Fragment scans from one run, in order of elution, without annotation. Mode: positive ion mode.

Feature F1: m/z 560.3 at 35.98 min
70.1 23
105.1 29
117.1 20
133.0 21
139.1 26
147.0 31
147.0 28
147.1 28
152.1 21
185.1 23
195.1 28
217.2 23
232.6 27
240.9 31
247.2 24
289.9 25
299.2 26
321.1 22
416.3 21
417.3 100
418.3 23
418.4 25
419.3 25
420.4 21
451.8 28
480.3 26
501.3 23
512.8 29
513.2 31
515.3 26
546.1 25
546.7 21
557.4 22
558.3 23
560.3 83
560.5 23

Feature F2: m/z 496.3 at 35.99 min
63.9 21
125.0 27
159.0 20
166.1 22
177.1 26
187.1 26
201.2 28
227.0 21
227.2 20
237.2 22
248.2 30
250.2 17
255.5 27
275.3 22
282.3 17
288.3 26
290.7 25
294.9 21
301.1 20
302.1 20
321.3 18
322.9 20
355.3 100
355.3 20
356.3 24
400.8 19
417.3 20
435.9 23
451.2 21
464.3 41
475.4 18
482.3 20
493.3 35
494.3 23
496.2 19
496.3 22

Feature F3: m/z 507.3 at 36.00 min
72.7 33
117.1 28
127.1 22
184.1 26
187.1 25
206.4 24
238.9 28
240.3 33
252.1 31
331.2 46
334.4 41
341.7 21
346.9 16
366.0 37
367.3 31
372.7 12
392.8 25
401.2 26
421.8 22
433.7 28
439.1 32
460.8 20
461.8 27
463.2 12
477.2 33
491.9 29
504.2 35
504.3 23
504.3 22
504.8 29
505.3 27
505.5 45
505.6 30
507.1 37
507.3 100
507.4 22

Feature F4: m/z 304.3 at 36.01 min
71.9 5
78.7 28
145.1 30
153.0 28
154.4 32
172.1 27
187.1 28
193.7 4
212.2 35
212.3 32
239.1 8
256.9 34
285.3 16
287.2 26
288.1 19
300.2 28
304.2 28
304.3 100

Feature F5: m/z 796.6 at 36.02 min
79.6 25
159.2 26
161.1 18
164.0 26
184.1 100
185.1 18
185.1 19
287.1 21
314.1 18
342.9 32
358.2 25
358.3 32
424.3 23
496.3 19
504.4 29
541.2 19
613.6 18
619.5 23
653.5 30
653.6 22
654.6 19
655.6 51
655.6 35
656.6 33
657.5 21
679.3 19
722.7 19
726.5 20
749.5 18
758.5 21
784.6 26
792.5 20
793.5 29
794.7 19
796.4 22
796.6 48

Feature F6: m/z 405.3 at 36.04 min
113.7 17
119.2 35
138.3 49
184.1 79
207.2 41
217.1 29
262.3 51
264.3 68
265.2 22
280.7 5
300.9 30
324.2 26
331.2 29
352.4 44
353.2 28
357.5 11
388.3 32
402.3 22
402.4 26
403.3 22
405.2 17
405.3 100
405.3 35
405.4 24

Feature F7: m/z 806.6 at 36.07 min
109.1 31
111.1 33
135.1 37
147.0 33
161.1 31
171.9 44
184.1 100
249.2 35
273.7 37
287.2 31
301.9 42
350.9 56
365.1 31
433.3 32
470.3 37
474.9 57
540.8 36
581.8 34
595.4 37
602.8 35
623.5 35
624.6 38
625.5 38
625.6 34
626.5 37
627.5 45
642.0 39
688.8 36
696.7 40
710.7 41
736.3 36
751.5 41
754.5 49
767.1 35
784.0 35
804.6 50

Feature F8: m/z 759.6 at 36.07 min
56.2 10
57.8 15
93.9 9
125.0 10
133.8 8
141.1 10
144.9 9
149.0 8
180.9 9
182.6 12
184.1 100
185.1 23
251.2 11
252.1 8
274.1 10
361.2 8
380.6 10
380.7 8
388.3 10
485.5 12
492.8 8
521.4 8
524.4 9
529.0 9
558.8 11
575.4 11
602.7 10
652.8 14
665.8 8
684.4 11
686.1 11
689.3 9
746.4 8
748.2 8
757.6 10
759.5 8

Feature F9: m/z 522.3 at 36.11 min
90.9 5
125.0 33
148.0 49
148.1 18
150.0 28
184.1 48
270.2 27
295.0 39
299.1 45
301.7 5
322.9 31
340.9 29
362.8 31
388.8 19
427.2 32
450.7 13
458.9 30
463.2 21
480.5 36
485.3 41
485.8 33
486.3 36
489.5 55
498.5 43
504.3 73
504.3 10
505.3 27
505.3 19
506.3 31
519.4 40
520.4 16
522.3 100
522.3 40
522.5 10
522.6 39

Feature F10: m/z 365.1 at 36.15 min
61.7 20
95.2 7
97.6 13
134.1 18
145.1 12
157.9 3
159.0 19
162.1 22
178.1 11
204.7 15
226.9 19
230.6 15
250.0 3
251.2 21
264.9 19
294.9 20
300.9 20
301.9 14
302.9 19
320.0 14
334.8 14
359.2 16
362.2 15
362.3 11
363.1 9
363.3 33
365.1 100
365.3 19

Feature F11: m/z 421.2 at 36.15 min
104.2 40
182.1 40
184.1 44
195.1 35
197.1 32
199.0 36
200.9 32
223.9 38
226.9 29
231.1 26
231.5 31
238.1 38
240.9 36
288.9 40
308.9 31
310.9 34
319.2 28
321.1 36
330.9 34
332.2 29
347.2 34
353.3 17
359.2 29
363.3 41
377.2 48
379.9 21
382.8 40
389.2 32
403.2 21
419.2 55
419.3 75
420.9 17
421.2 17
421.2 100
421.3 27
421.4 20

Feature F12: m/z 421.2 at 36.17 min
137.1 15
147.0 15
150.9 14
163.0 10
168.0 11
169.1 11
171.0 13
171.1 18
173.1 15
185.0 18
195.1 13
210.0 14
213.2 14
216.2 21
220.7 12
221.1 12
222.9 11
240.9 14
241.0 14
250.3 14
258.9 13
262.5 11
280.9 13
286.2 12
288.9 13
314.2 13
360.9 12
377.2 13
387.2 15
401.2 14
409.8 12
419.3 14
419.3 14
419.3 14
421.2 100
421.3 19

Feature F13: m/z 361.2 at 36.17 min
91.0 21
135.3 27
145.3 4
159.0 35
159.0 28
193.1 20
194.3 4
226.7 17
227.0 25
227.8 10
249.1 23
272.1 14
329.0 14
336.6 29
337.8 20
340.3 10
343.8 32
344.2 26
359.2 26
359.2 32
359.3 28
361.2 100

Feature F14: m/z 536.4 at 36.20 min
81.5 30
104.1 28
125.0 34
161.1 32
166.1 18
184.1 61
185.1 28
224.1 30
226.1 24
227.0 30
235.7 29
253.1 100
254.1 39
255.2 20
269.1 32
299.1 23
322.9 27
329.1 25
353.3 29
381.2 18
391.4 27
420.9 30
438.3 31
442.8 23
451.8 21
470.0 27
477.2 23
478.3 25
498.5 19
514.3 30
518.3 29
533.3 23
533.4 23
536.3 24
536.4 51
536.5 41

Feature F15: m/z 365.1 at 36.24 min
47.3 30
55.9 33
59.4 55
103.0 21
123.0 28
142.6 21
159.0 39
163.7 5
187.1 48
227.0 96
231.6 9
233.1 33
242.0 28
244.5 5
258.8 14
264.5 23
267.3 27
278.9 40
279.9 11
284.3 43
300.9 38
313.2 41
344.3 38
347.7 23
349.3 27
350.7 5
361.9 32
362.2 50
362.2 34
363.0 48
363.2 40
363.2 38
363.2 25
363.3 42
365.1 100
365.5 22

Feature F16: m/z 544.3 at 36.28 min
79.1 30
135.0 34
146.1 31
147.0 25
193.1 19
196.6 24
217.1 22
225.0 15
227.0 27
237.1 23
270.3 31
271.0 20
311.2 17
339.3 27
341.3 21
353.1 17
375.2 31
413.3 23
413.6 34
445.3 17
461.3 29
474.4 24
490.4 22
498.5 31
507.5 17
509.6 21
509.9 18
510.0 41
511.3 35
519.5 34
540.9 21
541.3 24
542.3 25
544.0 22
544.3 100
544.3 24

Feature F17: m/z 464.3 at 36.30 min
45.3 79
99.5 100
127.2 10
135.0 84
136.1 90
145.1 38
147.4 10
165.1 72
185.1 71
187.2 74
199.1 76
219.1 71
240.2 57
249.2 59
260.2 53
269.2 10
269.2 53
280.1 62
289.3 90
312.8 53
338.2 81
344.9 72
364.8 74
383.7 86
397.2 67
399.2 100
420.3 55
461.3 67
461.4 38
464.3 78
464.3 84
464.5 100
464.7 33

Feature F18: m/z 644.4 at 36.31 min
122.1 57
140.1 53
141.1 55
142.9 62
157.1 52
180.1 49
184.1 57
188.1 48
206.1 55
210.1 51
236.1 81
238.7 52
264.3 51
276.1 50
292.9 53
294.1 50
300.3 56
304.2 67
316.0 63
319.5 48
341.3 92
342.3 65
404.3 50
460.8 56
518.8 72
541.3 51
549.4 55
566.8 60
581.7 59
619.5 51
626.4 100
626.4 67
626.6 49
641.3 58
644.4 85
644.6 51

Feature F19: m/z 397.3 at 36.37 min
88.4 16
109.1 23
121.1 25
137.1 29
139.7 8
143.0 18
167.4 7
184.1 31
184.2 28
197.6 13
208.6 21
227.1 13
243.2 40
259.0 25
264.3 18
286.2 31
287.0 4
299.2 34
315.3 17
329.2 27
350.3 12
351.2 18
353.3 36
357.1 15
359.2 26
360.8 29
362.2 23
379.3 24
391.3 8
391.8 23
394.3 19
395.3 24
395.3 24
397.2 26
397.3 100

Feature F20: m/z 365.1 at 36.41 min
91.0 17
91.0 16
159.0 35
159.0 12
159.0 26
160.0 27
174.9 14
186.6 20
193.0 20
200.1 9
221.2 11
226.2 15
227.0 21
261.1 17
284.3 17
300.9 13
308.9 4
309.1 21
313.2 17
321.2 3
325.2 16
327.3 18
329.2 17
332.7 17
346.7 19
362.4 17
363.2 16
363.2 19
363.3 17
365.1 100
365.2 11
365.3 14
365.5 4

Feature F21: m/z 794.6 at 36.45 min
107.1 55
133.1 40
145.7 40
151.2 38
184.1 43
201.2 53
203.2 48
204.1 56
231.1 54
267.3 45
322.2 38
323.1 42
341.3 46
408.8 40
414.8 48
435.3 44
443.3 38
479.3 56
489.1 41
540.5 45
554.8 38
627.6 39
637.8 43
653.5 42
654.5 100
655.6 50
656.6 68
666.6 43
684.8 40
738.8 41
773.0 58
790.5 47
790.7 56
791.5 80
794.5 51
794.6 40

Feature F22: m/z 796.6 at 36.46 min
62.0 30
72.8 35
134.9 33
184.1 64
195.2 35
228.2 37
244.2 31
290.2 37
300.9 32
315.2 41
318.2 46
342.3 28
360.3 40
401.6 52
405.3 32
478.4 36
485.6 52
489.2 31
522.4 31
608.3 30
652.5 35
653.6 56
654.5 56
655.6 73
656.6 35
662.8 28
666.2 49
680.8 29
693.7 35
695.7 35
735.5 37
793.6 44
794.6 44
796.5 68
796.6 100
796.7 35

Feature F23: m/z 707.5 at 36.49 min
106.8 47
141.2 37
163.0 35
178.1 37
201.1 30
201.6 40
209.1 38
275.2 41
283.2 34
313.3 66
318.2 34
319.2 45
344.1 39
365.1 33
365.3 41
404.3 52
415.9 41
419.2 31
441.8 32
458.8 33
498.8 36
518.4 31
523.5 31
555.5 44
563.5 32
564.6 32
566.4 31
583.8 33
594.8 32
626.3 45
684.6 31
703.5 31
704.4 35
705.4 31
707.4 31
707.5 100

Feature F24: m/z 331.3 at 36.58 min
93.3 71
124.0 45
128.1 59
130.1 23
137.2 63
159.0 52
230.9 63
230.9 55
240.3 32
241.3 49
241.3 58
250.9 71
259.2 30
266.0 58
266.6 78
269.6 67
278.9 49
300.0 40
311.3 41
313.3 30
322.7 49
329.2 100
331.1 55
331.2 64

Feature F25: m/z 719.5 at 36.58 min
73.7 35
103.7 31
125.0 25
129.1 32
177.1 35
184.1 31
205.1 27
241.3 28
244.2 42
260.2 38
267.2 28
315.2 35
330.7 36
330.9 30
333.1 26
430.2 28
445.1 35
446.0 27
498.8 31
512.7 35
519.0 27
526.7 29
534.9 40
537.4 40
575.8 32
577.5 100
578.5 54
581.5 37
585.9 32
591.2 35
623.4 38
625.3 31
641.7 29
696.2 28
717.5 27
717.6 26

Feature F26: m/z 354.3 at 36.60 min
58.4 16
97.0 23
113.1 22
141.1 25
145.1 22
147.1 16
159.0 20
172.7 20
179.0 20
184.1 21
235.1 22
248.6 18
250.1 16
266.1 24
268.0 23
281.1 25
289.2 27
295.3 18
305.9 22
313.3 53
313.3 25
314.3 24
319.3 17
323.1 20
324.6 25
331.3 100
332.3 16
332.3 29
333.3 17
333.3 25
349.3 32
352.2 17
352.3 21
354.1 22
354.2 17
354.3 27

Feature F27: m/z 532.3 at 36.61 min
64.9 13
163.1 19
220.2 13
240.9 21
249.6 11
260.2 16
266.9 12
298.7 23
300.9 28
305.2 14
327.0 16
335.2 12
338.5 6
389.2 16
391.3 100
391.7 8
392.1 10
392.3 36
393.2 10
393.3 7
393.8 6
396.5 8
405.7 8
411.3 20
421.2 11
451.3 12
488.6 20
518.9 7
528.5 11
529.4 14
529.4 17
530.4 13
530.4 16
532.3 22
532.4 11
532.4 21

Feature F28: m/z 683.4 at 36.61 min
64.7 39
134.1 39
177.1 45
228.2 70
271.2 61
317.2 39
338.3 40
348.0 43
367.3 49
411.2 54
421.3 46
429.9 42
438.2 49
440.4 49
452.7 68
453.3 40
503.4 45
503.4 40
545.3 44
565.8 49
578.4 49
615.5 39
616.5 52
616.8 43
617.0 40
618.8 44
652.3 46
664.7 43
666.6 43
680.5 56
680.5 46
680.6 51
680.6 60
680.9 58
681.7 44
683.4 100

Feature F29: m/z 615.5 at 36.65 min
79.9 49
140.1 40
141.1 55
147.0 72
158.1 54
165.1 43
166.6 55
169.1 65
208.0 39
227.0 51
237.2 58
255.2 78
264.3 100
274.1 55
285.7 51
341.3 41
347.9 54
371.9 39
393.2 60
421.3 39
438.3 40
457.0 42
545.3 43
546.3 55
560.3 39
561.3 58
578.3 70
581.8 47
584.9 57
597.4 40
612.4 46
613.3 46
613.6 40
615.4 52
615.4 42
615.5 83

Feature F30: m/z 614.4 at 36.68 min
68.6 23
122.1 27
135.1 26
147.0 20
147.0 23
175.1 25
207.0 23
220.0 20
255.2 41
256.0 29
256.2 21
283.0 21
283.3 27
283.3 31
307.3 27
312.9 23
341.3 58
361.5 20
363.2 26
439.4 21
466.2 22
482.2 23
502.9 26
542.4 25
542.9 20
546.3 39
548.3 24
560.3 39
561.3 21
563.9 22
578.3 26
611.4 30
611.6 20
612.6 35
614.4 100
614.5 22

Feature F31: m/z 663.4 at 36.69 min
133.1 64
168.0 30
184.1 46
209.1 38
250.3 36
304.0 31
317.1 29
341.3 41
342.3 28
346.1 35
357.1 38
361.2 30
379.2 30
389.3 33
400.2 33
412.9 37
455.4 29
465.3 39
469.4 28
484.2 39
485.4 37
526.3 36
546.4 31
570.9 28
594.3 49
595.3 28
597.4 35
603.2 28
618.9 39
626.4 36
642.5 30
651.4 52
653.4 30
660.4 30
661.4 31
663.4 100

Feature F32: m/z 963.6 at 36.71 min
104.1 28
116.3 41
215.7 39
275.9 49
313.2 31
315.3 43
341.3 100
342.3 34
374.2 28
405.2 28
421.2 35
451.3 31
454.3 33
464.3 31
482.3 50
482.5 33
483.3 60
483.3 59
484.4 30
547.4 27
557.9 41
599.2 40
657.6 33
676.7 39
773.5 33
825.2 30
875.7 34
883.6 29
905.5 34
917.6 32
923.8 27
928.3 48
949.5 30
960.0 31
961.5 33
963.6 28

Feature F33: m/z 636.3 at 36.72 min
147.1 34
148.1 43
149.1 44
154.0 34
159.0 35
186.1 61
195.0 39
195.1 40
225.9 36
226.9 34
227.0 38
232.1 38
249.5 34
264.3 33
341.3 45
362.9 72
387.2 41
398.2 33
407.3 43
409.0 38
430.9 33
443.2 35
454.3 40
461.3 100
462.3 33
503.7 35
526.3 34
548.9 48
615.2 40
616.6 39
633.4 61
633.5 41
634.4 57
636.3 90
636.4 45
636.4 35

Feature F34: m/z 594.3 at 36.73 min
137.1 44
163.2 35
168.0 59
168.1 29
184.1 33
186.0 46
231.7 35
240.9 38
250.2 29
252.3 29
271.2 35
283.3 35
337.3 38
373.3 43
376.9 37
378.3 51
391.3 28
412.2 35
436.7 48
437.3 31
465.2 35
526.3 100
527.3 41
527.7 28
539.2 35
548.8 35
574.6 29
576.6 48
577.6 34
577.6 32
591.4 56
591.4 34
591.5 30
592.4 41
594.3 32
594.4 33

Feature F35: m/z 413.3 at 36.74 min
51.7 20
111.9 9
141.0 21
165.5 23
171.0 5
173.1 19
184.1 19
189.0 18
223.1 21
223.4 3
229.8 14
231.7 17
276.9 14
278.3 20
278.9 5
301.1 13
302.1 15
321.2 5
322.9 10
331.5 3
339.3 15
343.2 18
345.9 13
393.2 13
396.4 16
398.1 17
410.3 11
410.4 6
411.1 14
411.2 13
413.0 11
413.1 14
413.2 12
413.3 100
413.3 19
413.4 18

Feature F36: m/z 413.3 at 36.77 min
60.1 37
87.0 3
121.0 24
124.7 3
133.1 20
135.0 26
139.1 20
142.0 13
144.3 18
162.7 3
162.9 17
184.1 25
201.1 20
211.2 15
221.2 21
259.6 35
278.9 19
290.1 22
294.5 17
300.9 22
301.1 26
301.2 22
325.2 8
340.2 6
343.2 27
365.4 19
368.9 14
369.3 22
371.2 17
410.5 11
411.1 32
411.1 15
411.2 11
411.3 24
411.3 21
413.3 100

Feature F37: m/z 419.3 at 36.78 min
120.1 78
152.4 7
154.0 57
201.0 50
222.9 56
240.9 57
242.9 52
282.1 51
297.2 50
298.2 58
301.2 53
308.9 100
312.9 32
316.1 60
330.9 24
334.2 30
349.2 38
355.2 48
359.1 22
410.0 69
411.0 30
417.3 28
419.0 32
419.2 43
419.2 83
419.3 70
419.3 75
419.5 12

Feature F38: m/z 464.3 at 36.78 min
67.1 57
133.1 65
161.3 9
184.1 57
191.2 88
198.1 65
218.1 51
243.2 43
262.1 9
265.2 57
289.0 56
292.3 41
307.2 60
327.3 54
347.8 65
397.2 24
399.2 63
400.8 40
406.2 54
410.9 54
437.2 53
449.4 68
461.3 69
461.4 38
464.3 46
464.3 100

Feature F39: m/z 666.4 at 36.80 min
49.3 35
80.9 45
91.1 47
97.1 39
135.7 44
184.1 100
185.1 33
227.0 39
232.2 41
240.1 44
246.2 53
271.0 42
276.1 33
319.2 43
341.3 48
342.3 44
345.4 53
346.6 42
349.5 62
368.9 45
422.8 39
464.4 34
489.3 39
501.8 46
525.4 33
526.4 38
527.3 65
546.4 45
547.3 54
563.3 33
596.3 34
601.1 42
662.8 33
664.3 36
664.4 86
666.4 65

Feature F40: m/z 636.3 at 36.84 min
69.9 20
123.1 18
128.6 18
138.1 17
139.0 21
170.0 34
177.1 18
214.4 18
219.0 20
226.2 16
260.0 25
278.1 16
285.3 18
382.4 19
391.2 16
412.9 20
449.9 18
461.3 28
462.3 35
483.2 18
496.4 22
526.3 18
526.8 18
561.4 22
566.3 20
583.3 20
600.3 32
600.9 16
613.6 16
619.3 18
621.5 18
633.4 21
634.2 24
636.2 16
636.3 100
636.4 32

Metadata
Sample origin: Mus musculus
Instrument: maXis
Run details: material: intestine
Data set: Autism MIA mouse model 20140808
